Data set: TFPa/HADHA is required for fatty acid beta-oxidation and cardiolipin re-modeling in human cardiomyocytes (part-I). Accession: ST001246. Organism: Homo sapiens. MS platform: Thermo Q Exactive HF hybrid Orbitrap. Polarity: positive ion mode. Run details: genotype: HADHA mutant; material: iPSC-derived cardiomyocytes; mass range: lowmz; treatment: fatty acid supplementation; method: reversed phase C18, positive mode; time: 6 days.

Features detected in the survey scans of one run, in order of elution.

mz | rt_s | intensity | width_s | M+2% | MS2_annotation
553.459 | 400 | 3.1e6 | 3 | 7 |
475.415 | 400 | 2.8e6 | 4 | 6 |
324.217 | 403 | 7.6e6 | 220 | - | C18H30NO4+
591.496 | 403 | 5.2e6 | 4 | 8 |
586.541 | 403 | 1.9e6 | 4 | 10 | DG 32:0, C35H68O5 [M+NH4]+
579.582 | 405 | 3.6e6 | 5 | 9 |
163.133 | 406 | 3.0e6 | 51 | - |
667.527 | 407 | 1.2e7 | 3 | 11 |
617.512 | 407 | 1.1e7 | 4 | 9 |
662.572 | 407 | 9.3e6 | 3 | 11 | DG 38:4, C41H72O5 [M+NH4]+
612.556 | 407 | 9.1e6 | 4 | 8 | DG 34:1, C37H70O5 [M+NH4]+
690.604 | 407 | 2.4e6 | 3 | 10 |
640.588 | 407 | 2.2e6 | 4 | 11 |
158.027 | 410 | 8.7e6 | 21 | - |
638.572 | 411 | 4.1e6 | 4 | - | DG 36:2, C39H72O5 [M+NH4]+
782.606 | 411 | 7.5e6 | 4 | 15 | C45H84NO7P [M+H]+
643.527 | 411 | 5.1e6 | 4 | 11 |
594.582 | 411 | 2.6e6 | 4 | 13 |
804.588 | 412 | 2.3e6 | 5 | 12 |
668.595 | 416 | 2.1e6 | 5 | 14 |
615.580 | 424 | 1.1e7 | 4 | 9 |
638.657 | 424 | 7.6e6 | 4 | - |
593.598 | 424 | 4.7e7 | 4 | 9 |
680.703 | 425 | 1.4e7 | 4 | 13 |
694.719 | 425 | 5.9e6 | 4 | 13 |
639.660 | 425 | 3.6e6 | 4 | - |
149.023 | 431 | 2.1e7 | 16 | - | C8H5O3+
815.701 | 434 | 1.7e7 | 5 | 15 | C47H96N2O6P+
837.682 | 434 | 6.1e6 | 4 | 14 |
669.543 | 437 | 6.2e6 | 4 | 11 |
664.588 | 437 | 3.7e6 | 4 | 11 |
149.023 | 438 | 2.1e7 | 5 | - | C8H5O3+
645.543 | 445 | 3.5e6 | 4 | 10 |
163.133 | 447 | 3.0e6 | 4 | - |
647.459 | 448 | 6.2e6 | 4 | 11 |
149.023 | 448 | 2.2e7 | 4 | - | C8H5O3+
648.629 | 449 | 1.4e7 | 4 | 12 | Cer 42:2;O2, C42H81NO3 [M+H]+
670.611 | 449 | 1.1e7 | 4 | 10 |
630.618 | 449 | 3.6e6 | 4 | - | C42H80NO2+
622.613 | 450 | 3.8e6 | 4 | 12 | Cer 40:1;O2, C40H79NO3 [M+H]+
644.595 | 450 | 2.7e6 | 5 | 12 |
149.023 | 451 | 2.2e7 | 2 | - | C8H5O3+
149.023 | 453 | 2.0e7 | 3 | - | C8H5O3+
149.023 | 459 | 2.3e7 | 7 | - | C8H5O3+
158.027 | 459 | 8.6e6 | 17 | - |
131.162 | 463 | 2.6e6 | 18 | - |
149.023 | 465 | 2.4e7 | 3 | - | C8H5O3+
269.226 | 465 | 2.8e7 | 6 | 2 |
149.023 | 466 | 2.2e7 | 3 | - | C8H5O3+
149.023 | 473 | 2.3e7 | 10 | - | C8H5O3+
149.023 | 480 | 2.2e7 | 4 | - | C8H5O3+
158.027 | 481 | 8.5e6 | 28 | - |
672.627 | 488 | 4.0e6 | 5 | 13 |
650.645 | 488 | 3.5e6 | 5 | - | Cer 42:1;O2, C42H83NO3 [M+H]+
163.133 | 489 | 3.1e6 | 41 | - |
141.000 | 492 | 3.1e6 | 82 | - |
163.133 | 492 | 3.1e6 | 4 | - |
149.023 | 497 | 2.6e7 | 7 | - | C8H5O3+
301.141 | 501 | 1.5e7 | 87 | - |
302.144 | 503 | 2.5e6 | 87 | - |
149.023 | 504 | 2.2e7 | 3 | - | C8H5O3+
269.226 | 504 | 6.4e6 | 5 | - |
413.266 | 509 | 3.6e6 | 73 | - |
150.027 | 509 | 2.3e6 | 47 | - |
163.133 | 518 | 2.9e6 | 11 | - |
149.023 | 520 | 2.5e7 | 14 | - | C8H5O3+
131.163 | 520 | 2.5e6 | 2 | - |
149.023 | 525 | 2.7e7 | 4 | - | C8H5O3+
599.503 | 528 | 1.5e7 | 4 | - |
600.507 | 530 | 6.1e6 | 5 | - |
882.734 | 530 | 7.9e6 | 3 | 22 |
158.027 | 532 | 9.2e6 | 87 | - |
141.000 | 532 | 3.3e6 | 19 | 5 |
163.133 | 532 | 3.0e6 | 13 | - |
149.023 | 534 | 2.9e7 | 9 | - | C8H5O3+
436.342 | 534 | 2.1e6 | 42 | - |
413.266 | 539 | 2.5e6 | 13 | - |
301.141 | 541 | 9.2e6 | 13 | - |
131.162 | 541 | 2.9e6 | 4 | - |
163.133 | 546 | 2.9e6 | 7 | - |
149.023 | 548 | 3.3e7 | 13 | - | C8H5O3+
599.503 | 549 | 4.4e6 | 6 | - |
601.519 | 549 | 4.1e6 | 6 | 11 |
149.023 | 552 | 3.0e7 | 4 | - | C8H5O3+
149.023 | 555 | 3.1e7 | 10 | - | C8H5O3+
908.749 | 555 | 5.4e6 | 5 | - |
163.133 | 556 | 3.1e6 | 10 | - |
880.718 | 558 | 2.4e7 | 5 | 23 |
885.673 | 558 | 7.3e6 | 5 | 22 |
863.691 | 558 | 5.7e6 | 5 | 23 |
950.796 | 558 | 2.6e6 | 5 | 29 |
163.133 | 561 | 3.1e6 | 6 | - |
131.162 | 567 | 3.0e6 | 4 | - |
149.023 | 567 | 3.1e7 | 25 | - | C8H5O3+
301.141 | 581 | 1.2e7 | 45 | - |
413.266 | 584 | 2.9e6 | 45 | - |
302.144 | 584 | 2.1e6 | 45 | - |
163.133 | 585 | 2.9e6 | 6 | - |
163.133 | 590 | 3.1e6 | 6 | - |
922.786 | 592 | 3.1e6 | 6 | - | TG 56:7, C59H100O6 [M+NH4]+
896.771 | 592 | 2.1e6 | 8 | - |
923.789 | 593 | 2.0e6 | 6 | - |
820.739 | 594 | 2.7e6 | 5 | 17 | TG 48:2, C51H94O6 [M+NH4]+
149.023 | 595 | 3.1e7 | 7 | - | C8H5O3+
149.023 | 599 | 3.1e7 | 10 | - | C8H5O3+
846.755 | 599 | 2.9e6 | 9 | - | TG 50:3, C53H96O6 [M+NH4]+
872.770 | 600 | 5.2e6 | 5 | 26 |
877.726 | 600 | 3.1e6 | 5 | 20 |
163.133 | 609 | 3.1e6 | 19 | - |
149.023 | 612 | 3.3e7 | 11 | - | C8H5O3+
924.801 | 614 | 2.0e7 | 6 | 27 | TG 56:6, C59H102O6 [M+NH4]+
898.786 | 614 | 1.5e7 | 5 | 22 |
950.817 | 614 | 7.7e6 | 6 | 41 | TG 58:7, C61H104O6 [M+NH4]+
929.757 | 614 | 6.1e6 | 7 | 21 | C59H102O6 [M+Na]+
903.741 | 614 | 5.2e6 | 6 | 22 |
955.772 | 614 | 2.3e6 | 7 | - | C61H104NaO6+
163.133 | 616 | 2.9e6 | 4 | - |
796.739 | 617 | 3.4e6 | 4 | 16 | TG 46:0, C49H94O6 [M+NH4]+
822.755 | 618 | 1.4e7 | 6 | 19 | TG 48:1, C51H96O6 [M+NH4]+
827.710 | 618 | 4.5e6 | 4 | 14 | C51H96O6 [M+Na]+
853.725 | 620 | 7.9e6 | 5 | 19 | C53H98O6 [M+Na]+
848.770 | 621 | 4.6e7 | 4 | 20 | TG 50:2, C53H98O6 [M+NH4]+
877.798 | 621 | 4.0e6 | 5 | - |
918.848 | 621 | 3.7e6 | 4 | 22 |
932.863 | 621 | 2.1e6 | 4 | 20 |
879.741 | 622 | 9.0e6 | 5 | 19 |
874.786 | 622 | 6.5e7 | 5 | 22 |
900.801 | 622 | 3.6e7 | 5 | 29 |
944.864 | 622 | 4.5e6 | 5 | 22 |
958.879 | 622 | 2.2e6 | 5 | 29 |
970.879 | 624 | 2.5e6 | 6 | - |
149.023 | 627 | 3.8e7 | 14 | - | C8H5O3+
301.141 | 627 | 7.7e6 | 16 | - |
905.757 | 627 | 7.3e6 | 9 | - |
163.133 | 628 | 3.1e6 | 16 | - |
131.162 | 630 | 3.2e6 | 4 | - |
957.788 | 633 | 2.8e6 | 9 | 28 | C61H106NaO6+
952.833 | 634 | 1.1e7 | 10 | 34 | TG 58:6, C61H106O6 [M+NH4]+
926.817 | 634 | 2.0e7 | 12 | - | TG 56:5, C59H104O6 [M+NH4]+
901.805 | 634 | 1.3e7 | 4 | - |
874.786 | 634 | 8.0e6 | 5 | 19 |
931.772 | 636 | 6.0e6 | 14 | - | C59H104O6 [M+Na]+
149.023 | 638 | 3.1e7 | 7 | - | C8H5O3+
163.133 | 638 | 3.0e6 | 16 | - |
932.776 | 639 | 3.6e6 | 14 | - |
927.820 | 640 | 1.3e7 | 12 | - |
829.725 | 640 | 2.0e6 | 3 | 16 |
855.741 | 641 | 6.2e6 | 6 | 18 |
824.770 | 642 | 2.4e7 | 4 | 18 |
853.795 | 642 | 5.3e6 | 5 | - |
934.878 | 642 | 2.7e6 | 6 | 21 |
894.848 | 642 | 2.0e6 | 4 | 17 |
850.786 | 642 | 1.4e8 | 5 | - |
920.863 | 642 | 9.5e6 | 5 | - |
878.808 | 644 | 4.5e7 | 5 | 4 |
852.792 | 644 | 2.6e7 | 5 | - |
922.870 | 644 | 1.9e6 | 5 | - |
876.802 | 645 | 2.2e8 | 5 | - | TG 52:2, C55H102O6 [M+NH4]+
946.879 | 645 | 1.3e7 | 5 | 23 |
219.196 | 645 | 2.3e6 | 5 | - |
932.860 | 645 | 2.0e6 | 6 | - |
902.817 | 645 | 1.4e8 | 5 | 23 | TG 54:3, C57H104O6 [M+NH4]+
881.756 | 645 | 9.9e6 | 7 | 20 |
972.895 | 645 | 7.0e6 | 4 | 24 |
960.894 | 645 | 3.8e6 | 6 | 24 |
369.351 | 645 | 3.3e6 | 6 | - | C27H45+
978.848 | 645 | 2.3e6 | 12 | - | TG 60:7, C63H108O6 [M+NH4]+
986.910 | 646 | 2.6e6 | 5 | 27 |
149.023 | 647 | 2.5e7 | 2 | - | C8H5O3+
907.772 | 647 | 1.0e7 | 4 | 23 | C57H104O6 [M+Na]+
931.849 | 647 | 2.8e6 | 5 | - |
149.023 | 651 | 3.3e7 | 11 | - | C8H5O3+
930.840 | 652 | 7.8e6 | 6 | - |
933.788 | 652 | 7.2e6 | 6 | - | C59H106NaO6+
998.911 | 652 | 2.2e6 | 6 | - |
928.833 | 653 | 3.2e7 | 5 | - | TG 56:4, C59H106O6 [M+NH4]+
934.791 | 653 | 4.9e6 | 6 | - |
954.848 | 654 | 2.3e7 | 5 | 29 | TG 58:5, C61H108O6 [M+NH4]+
869.833 | 654 | 8.9e6 | 4 | 21 |
959.804 | 654 | 4.9e6 | 7 | - |
980.864 | 655 | 2.3e6 | 10 | - | TG 60:6, C63H110O6 [M+NH4]+
149.023 | 659 | 3.3e7 | 2 | - | C8H5O3+
902.817 | 659 | 4.9e6 | 4 | - | TG 54:3, C57H104O6 [M+NH4]+
907.772 | 659 | 2.1e6 | 4 | - | C57H104O6 [M+Na]+
163.133 | 660 | 3.1e6 | 15 | - |
149.023 | 661 | 3.0e7 | 2 | - | C8H5O3+
301.141 | 662 | 1.1e7 | 9 | - |
413.266 | 662 | 2.4e6 | 8 | - |
857.757 | 665 | 2.3e6 | 5 | 19 |
883.772 | 665 | 6.8e6 | 6 | - | C55H104O6 [M+Na]+
878.817 | 666 | 9.5e7 | 5 | 20 | TG 52:1, C55H104O6 [M+NH4]+
852.801 | 666 | 2.7e7 | 4 | 18 |
930.848 | 666 | 2.6e7 | 5 | - |
948.895 | 666 | 6.6e6 | 4 | 20 |
974.911 | 666 | 5.4e6 | 5 | 27 |
933.863 | 666 | 3.0e6 | 6 | 20 |
962.910 | 666 | 2.6e6 | 5 | 26 |
922.879 | 666 | 2.0e6 | 4 | 21 |
904.833 | 666 | 9.4e7 | 4 | 23 | TG 54:2, C57H106O6 [M+NH4]+
932.857 | 668 | 7.8e6 | 6 | - |
